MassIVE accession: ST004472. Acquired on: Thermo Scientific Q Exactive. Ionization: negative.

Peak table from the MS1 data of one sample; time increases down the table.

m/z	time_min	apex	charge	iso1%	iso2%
222.021	9.54	1.3e5	-	-	-
260.083	9.54	1.2e5	-	-	-
190.042	9.54	1.2e5	-	-	-
233.064	9.54	1.1e5	-	-	-
304.052	9.54	1.0e5	-	-	-
74.023	9.54	7.8e4	-	-	-
105.037	9.54	7.8e4	-	-	-
409.147	9.54	7.5e4	-	-	-
379.118	9.54	5.2e4	-	-	-
188.045	9.56	4.3e5	-	-	-
430.223	9.56	4.2e5	1	22	-
317.139	9.56	3.8e5	1	16	-
283.264	9.56	3.4e5	1	21	-
219.100	9.56	2.8e5	-	-	-
170.079	9.56	2.7e5	-	-	-
216.830	9.56	2.4e5	-	-	-
113.060	9.56	2.0e5	-	-	-
306.049	9.56	1.5e5	-	-	-
228.064	9.56	1.4e5	-	-	-
244.099	9.56	1.3e5	-	-	-
227.074	9.56	1.3e5	-	-	-
214.069	9.56	1.1e5	-	-	-
414.245	9.56	1.1e5	-	-	-
85.029	9.56	9.5e4	-	-	-
439.218	9.56	9.3e4	-	-	-
384.114	9.56	8.6e4	-	-	-
448.195	9.56	7.8e4	-	-	-
280.949	9.56	5.6e4	-	-	-
225.795	9.59	3.5e5	-	-	-
76.970	9.59	3.2e5	-	-	-
343.172	9.59	2.8e5	-	-	-
167.836	9.59	2.3e5	-	-	-
135.050	9.59	1.7e5	-	-	-
135.045	9.59	1.4e5	-	-	-
299.137	9.59	1.1e5	-	-	-
219.019	9.59	9.9e4	-	-	-
227.793	9.59	9.7e4	-	-	-
512.225	9.59	8.5e4	-	-	-
303.119	9.59	8.1e4	-	-	-
371.179	9.59	7.8e4	-	-	-
365.166	9.59	7.6e4	-	-	-
122.024	9.59	6.8e4	-	-	-
157.872	9.59	6.7e4	-	-	-
147.031	9.59	6.5e4	-	-	-
415.067	9.59	5.9e4	-	-	-
128.071	9.61	1.1e5	-	-	-
269.125	9.61	6.9e4	-	-	-
98.967	9.61	6.7e4	-	-	-
308.044	9.61	6.0e4	-	-	-
227.985	9.61	6.0e4	-	-	-
94.951	9.61	5.8e4	-	-	-
239.987	9.61	5.7e4	-	-	-
470.215	9.61	4.4e4	-	-	-
95.980	9.63	1.5e5	-	-	-
323.156	9.63	7.6e4	-	-	-
89.035	9.63	4.6e4	-	-	-
131.138	9.66	3.6e5	-	-	-
218.002	9.66	2.0e5	-	-	-
130.110	9.66	1.1e5	-	-	-
121.014	9.66	1.1e5	-	-	-
441.152	9.66	9.2e4	-	-	-
218.828	9.66	9.2e4	-	-	-
335.105	9.66	7.1e4	-	-	-
130.117	9.66	6.4e4	-	-	-
294.093	9.66	6.0e4	-	-	-
130.957	9.66	5.6e4	-	-	-
197.087	9.66	4.8e4	-	-	-
309.170	9.66	4.6e4	-	-	-
517.138	9.66	4.4e4	-	-	-
148.906	9.68	2.1e5	-	-	-
173.004	9.68	2.1e5	-	-	-
175.001	9.68	1.2e5	-	-	-
96.977	9.68	1.0e5	-	-	-
399.142	9.68	9.8e4	-	-	-
274.096	9.68	8.1e4	-	-	-
312.037	9.68	6.5e4	-	-	-
99.020	9.68	6.1e4	-	-	-
273.102	9.68	5.4e4	-	-	-
344.174	9.68	4.1e4	-	-	-
253.032	9.70	3.6e5	-	-	-
221.093	9.70	3.2e5	-	-	-
252.082	9.70	7.7e4	-	-	-
173.957	9.70	6.2e4	-	-	-
189.067	9.70	4.5e4	-	-	-
145.040	9.70	4.1e4	-	-	-
176.983	9.73	5.2e4	-	-	-
304.024	9.73	4.7e4	-	-	-
190.120	9.73	4.4e4	-	-	-
308.065	9.73	4.3e4	-	-	-
135.956	9.73	4.1e4	-	-	-
153.922	9.73	4.1e4	-	-	-
157.050	9.75	4.4e4	-	-	-
218.093	9.77	9.3e4	-	-	-
123.858	9.77	6.6e4	-	-	-
216.900	9.80	1.1e5	-	-	-
140.963	9.80	9.6e4	-	-	-
191.034	9.80	6.1e4	-	-	-
149.968	9.80	4.4e4	-	-	-
148.906	9.82	1.8e5	-	-	-
139.015	9.82	9.3e4	-	-	-
123.989	9.82	5.5e4	-	-	-
135.971	9.85	2.9e5	-	-	-
112.985	9.85	1.4e5	-	-	-
217.105	9.85	1.3e5	-	-	-
216.902	9.85	1.0e5	-	-	-
140.964	9.85	8.9e4	-	-	-
189.041	9.85	6.7e4	-	-	-
143.021	9.85	6.1e4	-	-	-
250.981	9.85	6.1e4	-	-	-
159.014	9.85	4.6e4	-	-	-
232.068	9.87	3.0e5	-	-	-
196.025	9.87	1.6e5	-	-	-
158.939	9.87	1.3e5	-	-	-
202.987	9.87	8.1e4	-	-	-
90.019	9.87	8.0e4	-	-	-
125.945	9.87	5.7e4	-	-	-
223.020	9.87	5.6e4	-	-	-
381.009	9.87	4.1e4	-	-	-
157.098	9.89	4.5e5	1	8	-
190.026	9.89	7.8e4	-	-	-
196.994	9.92	3.1e5	-	-	-
155.874	9.92	2.5e5	-	-	-
116.972	9.92	2.3e5	-	-	-
85.999	9.92	1.0e5	-	-	-
174.056	9.92	9.1e4	-	-	-
173.957	9.92	8.2e4	-	-	-
137.024	9.92	7.6e4	-	-	-
123.020	9.92	6.0e4	-	-	-
174.954	9.92	6.0e4	-	-	-
139.087	9.92	5.6e4	-	-	-
183.069	9.92	4.3e4	-	-	-
224.165	9.94	4.1e5	-	-	-
299.006	9.94	2.4e5	-	-	-
192.958	9.94	2.2e5	-	-	-
374.992	9.94	1.6e5	-	-	-
232.979	9.94	1.5e5	-	-	-
256.995	9.94	1.5e5	-	-	-
105.038	9.94	1.3e5	-	-	-
124.984	9.94	1.1e5	-	-	-
219.077	9.94	1.1e5	-	-	-
141.070	9.94	1.0e5	-	-	-
359.014	9.94	9.6e4	-	-	-
130.051	9.94	8.8e4	-	-	-
283.028	9.94	8.6e4	-	-	-
221.030	9.94	8.3e4	-	-	-
278.000	9.94	7.1e4	-	-	-
215.014	9.94	7.1e4	-	-	-
190.050	9.94	7.0e4	-	-	-
240.964	9.94	6.7e4	-	-	-
125.035	9.94	4.7e4	-	-	-
332.981	9.94	4.7e4	-	-	-
201.116	9.94	4.3e4	-	-	-
235.072	9.96	1.8e5	-	-	-
217.104	9.96	1.4e5	-	-	-
176.981	9.96	9.3e4	-	-	-
165.022	9.96	8.8e4	-	-	-
124.051	9.96	6.9e4	-	-	-
180.923	9.96	5.7e4	-	-	-
159.886	9.96	5.6e4	-	-	-
213.015	9.96	4.6e4	-	-	-
95.025	9.99	2.8e5	-	-	-
123.048	9.99	1.7e5	-	-	-
119.035	9.99	1.6e5	-	-	-
200.023	9.99	1.2e5	-	-	-
99.008	9.99	8.0e4	-	-	-
180.037	9.99	6.2e4	-	-	-
167.071	9.99	5.6e4	-	-	-
162.019	9.99	4.4e4	-	-	-
116.928	10.01	4.3e5	-	-	-
116.035	10.01	4.3e5	-	-	-
168.066	10.01	3.8e5	1	8	-
74.024	10.01	1.4e5	-	-	-
150.056	10.01	1.4e5	-	-	-
87.020	10.01	1.0e5	-	-	-
120.020	10.01	1.0e5	-	-	-
265.074	10.01	9.9e4	-	-	-
254.143	10.01	9.1e4	-	-	-
267.090	10.01	8.3e4	-	-	-
225.168	10.01	7.3e4	-	-	-
159.066	10.01	6.1e4	-	-	-
177.966	10.01	4.1e4	-	-	-
111.020	10.03	4.1e5	-	-	-
148.906	10.03	2.5e5	-	-	-
102.056	10.03	2.1e5	-	-	-
370.079	10.03	1.2e5	-	-	-
154.062	10.03	1.1e5	-	-	-
517.138	10.03	9.5e4	-	-	-
208.110	10.03	4.8e4	-	-	-
383.111	10.03	4.3e4	-	-	-
120.012	10.03	4.1e4	-	-	-
133.051	10.03	4.1e4	-	-	-
117.019	10.06	4.0e5	-	-	-
131.137	10.06	2.6e5	-	-	-
338.164	10.06	1.8e5	-	-	-
236.105	10.06	1.3e5	-	-	-
216.901	10.06	1.2e5	-	-	-
355.093	10.06	1.2e5	-	-	-
446.065	10.06	1.0e5	-	-	-
226.120	10.06	1.0e5	-	-	-
314.155	10.06	9.4e4	-	-	-
251.111	10.06	9.1e4	-	-	-
137.035	10.06	9.0e4	-	-	-
115.003	10.06	7.8e4	-	-	-
122.024	10.06	6.8e4	-	-	-
171.831	10.06	6.7e4	-	-	-
425.175	10.06	6.6e4	-	-	-
501.161	10.06	6.1e4	-	-	-
285.156	10.08	3.9e5	-	-	-
336.148	10.08	2.6e5	1	16	-
233.056	10.08	2.3e5	-	-	-
269.121	10.08	1.9e5	-	-	-
414.245	10.08	1.9e5	1	12	-
215.064	10.08	1.7e5	-	-	-
399.142	10.08	1.4e5	-	-	-
227.985	10.08	1.3e5	-	-	-
304.052	10.08	1.2e5	-	-	-
377.122	10.08	1.1e5	-	-	-
138.860	10.08	1.0e5	-	-	-
382.117	10.08	9.5e4	-	-	-
214.069	10.08	9.2e4	-	-	-
131.994	10.08	8.2e4	-	-	-
308.044	10.08	7.7e4	-	-	-
299.137	10.08	7.3e4	-	-	-
142.051	10.08	5.8e4	-	-	-
430.223	10.10	4.5e5	1	17	-
221.018	10.10	2.7e5	-	-	-
286.088	10.10	2.4e5	-	-	-
227.074	10.10	2.2e5	1	12	-
167.836	10.10	2.1e5	-	-	-
169.833	10.10	2.1e5	-	-	-
222.021	10.10	1.5e5	-	-	-
512.225	10.10	1.5e5	-	-	-
441.152	10.10	1.3e5	-	-	-
77.015	10.10	1.2e5	-	-	-
228.064	10.10	1.2e5	-	-	-
123.858	10.10	1.1e5	-	-	-
470.215	10.10	1.1e5	-	-	-
221.154	10.10	9.7e4	-	-	-
423.286	10.10	9.5e4	-	-	-
252.082	10.10	9.4e4	-	-	-
248.054	10.10	8.6e4	-	-	-
158.082	10.10	8.2e4	-	-	-
335.105	10.10	7.7e4	-	-	-
214.083	10.10	7.0e4	-	-	-
588.211	10.10	6.9e4	-	-	-
118.969	10.10	6.8e4	-	-	-
659.285	10.10	6.7e4	-	-	-
124.004	10.10	6.3e4	-	-	-
572.234	10.10	6.0e4	-	-	-
136.861	10.13	1.5e5	-	-	-
123.946	10.13	9.6e4	-	-	-
190.042	10.13	9.1e4	-	-	-
108.937	10.13	8.0e4	-	-	-
384.115	10.13	6.6e4	-	-	-
496.248	10.13	6.4e4	-	-	-
323.156	10.13	6.0e4	-	-	-
309.170	10.13	5.5e4	-	-	-
523.155	10.13	4.9e4	-	-	-
204.055	10.15	3.7e5	-	-	-
149.944	10.15	2.8e5	-	-	-
170.079	10.15	2.0e5	-	-	-
146.045	10.15	1.5e5	-	-	-
136.040	10.15	8.9e4	-	-	-
105.979	10.15	8.2e4	-	-	-
235.181	10.15	6.9e4	-	-	-
292.069	10.15	6.5e4	-	-	-
192.104	10.15	6.0e4	-	-	-
214.833	10.17	3.2e5	-	-	-
221.800	10.17	2.2e5	-	-	-
223.798	10.17	2.0e5	-	-	-
306.049	10.17	1.3e5	-	-	-
135.045	10.17	1.2e5	-	-	-
225.795	10.17	1.2e5	-	-	-
274.096	10.17	1.1e5	-	-	-
264.031	10.17	1.1e5	-	-	-
123.946	10.17	1.0e5	-	-	-
226.801	10.17	8.7e4	-	-	-
273.099	10.17	7.1e4	-	-	-
229.983	10.17	6.2e4	-	-	-
123.020	10.17	5.3e4	-	-	-
125.945	10.17	5.2e4	-	-	-
148.906	10.20	2.7e5	-	-	-
87.008	10.20	1.7e5	-	-	-
328.069	10.20	1.4e5	-	-	-
157.872	10.20	1.2e5	-	-	-
217.104	10.20	1.1e5	-	-	-
318.142	10.20	7.0e4	-	-	-
194.955	10.20	7.0e4	-	-	-
102.019	10.20	6.6e4	-	-	-
197.048	10.20	4.3e4	-	-	-
327.181	10.20	4.3e4	-	-	-
250.144	10.20	4.2e4	-	-	-
145.040	10.20	4.2e4	-	-	-
150.948	10.22	1.1e5	-	-	-
354.101	10.22	6.5e4	-	-	-
173.956	10.22	5.3e4	-	-	-
121.004	10.22	4.7e4	-	-	-
168.914	10.22	4.4e4	-	-	-
227.004	10.22	4.2e4	-	-	-
131.137	10.24	2.0e5	-	-	-
77.015	10.24	1.9e5	-	-	-
103.040	10.24	1.5e5	-	-	-
120.016	10.24	1.3e5	-	-	-
216.830	10.24	1.1e5	-	-	-
114.019	10.24	1.0e5	-	-	-
110.036	10.24	7.9e4	-	-	-
136.051	10.24	6.2e4	-	-	-
156.912	10.24	5.8e4	-	-	-
84.009	10.24	5.2e4	-	-	-
236.879	10.24	4.5e4	-	-	-
128.071	10.26	2.9e5	-	-	-
90.971	10.26	2.2e5	-	-	-
171.957	10.26	6.7e4	-	-	-
85.029	10.26	6.2e4	-	-	-
122.024	10.26	5.9e4	-	-	-
430.087	10.26	4.9e4	-	-	-
135.956	10.26	4.7e4	-	-	-
164.035	10.26	4.5e4	-	-	-
183.102	10.26	4.0e4	-	-	-
238.877	10.26	4.0e4	-	-	-
175.984	10.29	3.6e5	-	-	-
216.902	10.29	1.0e5	-	-	-
217.106	10.29	7.8e4	-	-	-
141.071	10.29	6.0e4	-	-	-
173.957	10.29	4.5e4	-	-	-
119.947	10.31	3.7e5	-	-	-
199.055	10.31	3.7e5	-	-	-
286.078	10.31	9.4e4	-	-	-
131.071	10.34	6.9e4	-	-	-
198.052	10.34	4.3e4	-	-	-
147.986	10.36	2.4e5	-	-	-
158.939	10.36	1.2e5	-	-	-
301.120	10.36	6.6e4	-	-	-
377.106	10.36	5.6e4	-	-	-
203.868	10.38	7.5e4	-	-	-
123.988	10.38	7.3e4	-	-	-
149.040	10.38	6.7e4	-	-	-
205.867	10.38	6.1e4	-	-	-
290.055	10.41	1.8e5	-	-	-
149.043	10.41	1.7e5	-	-	-
100.040	10.41	1.3e5	-	-	-
244.031	10.41	1.1e5	-	-	-
135.045	10.41	8.3e4	-	-	-
270.039	10.41	4.2e4	-	-	-
306.033	10.43	3.7e5	1	11	-
222.011	10.43	2.2e5	-	-	-
319.076	10.43	9.0e4	-	-	-
388.036	10.43	6.0e4	-	-	-
353.052	10.43	4.9e4	-	-	-
232.026	10.43	4.4e4	-	-	-
329.994	10.43	4.2e4	-	-	-
264.022	10.46	2.0e5	-	-	-
188.036	10.46	8.3e4	-	-	-
372.058	10.46	4.4e4	-	-	-
281.988	10.48	4.8e4	-	-	-
194.905	10.57	1.7e5	-	-	-
135.045	10.57	8.3e4	-	-	-
239.978	10.57	5.7e4	-	-	-
159.015	10.57	4.7e4	-	-	-
233.021	10.60	1.2e5	-	-	-
130.040	10.62	2.0e5	-	-	-
130.135	10.62	1.8e5	-	-	-
148.101	10.62	1.2e5	-	-	-
181.009	10.62	9.4e4	-	-	-
136.891	10.67	2.0e5	-	-	-
135.894	10.67	7.2e4	-	-	-
332.144	10.70	2.6e5	-	-	-
130.134	10.70	1.4e5	-	-	-
206.002	10.70	1.4e5	-	-	-
148.100	10.70	1.1e5	-	-	-
346.025	10.70	7.2e4	-	-	-
122.024	10.72	5.6e4	-	-	-
207.999	10.72	4.9e4	-	-	-
140.964	10.79	1.1e5	-	-	-
141.070	10.84	1.0e5	-	-	-
135.045	10.87	7.7e4	-	-	-
322.967	10.91	4.3e4	-	-	-
223.020	10.94	7.4e4	-	-	-
240.964	10.94	7.3e4	-	-	-
381.009	10.94	4.7e4	-	-	-
219.977	10.96	5.3e4	-	-	-
256.995	10.99	2.1e5	1	7	-
143.991	10.99	9.9e4	-	-	-
236.992	11.01	1.5e5	-	-	-
135.045	11.04	8.6e4	-	-	-
252.969	11.04	4.3e4	-	-	-
148.906	11.13	9.7e4	-	-	-
314.011	11.13	5.5e4	-	-	-
383.122	11.16	4.1e5	1	18	-
361.140	11.16	1.3e5	1	23	-
181.063	11.16	1.2e5	-	-	-
148.970	11.16	4.2e4	-	-	-
435.063	11.16	4.2e4	-	-	-
163.040	11.18	4.4e5	1	10	-
119.050	11.18	3.1e5	1	8	-
93.034	11.18	2.4e5	-	-	-
265.044	11.18	2.4e5	1	9	-
322.078	11.18	2.1e5	1	10	14
459.108	11.18	1.4e5	1	22	-
276.054	11.18	1.3e5	-	-	-
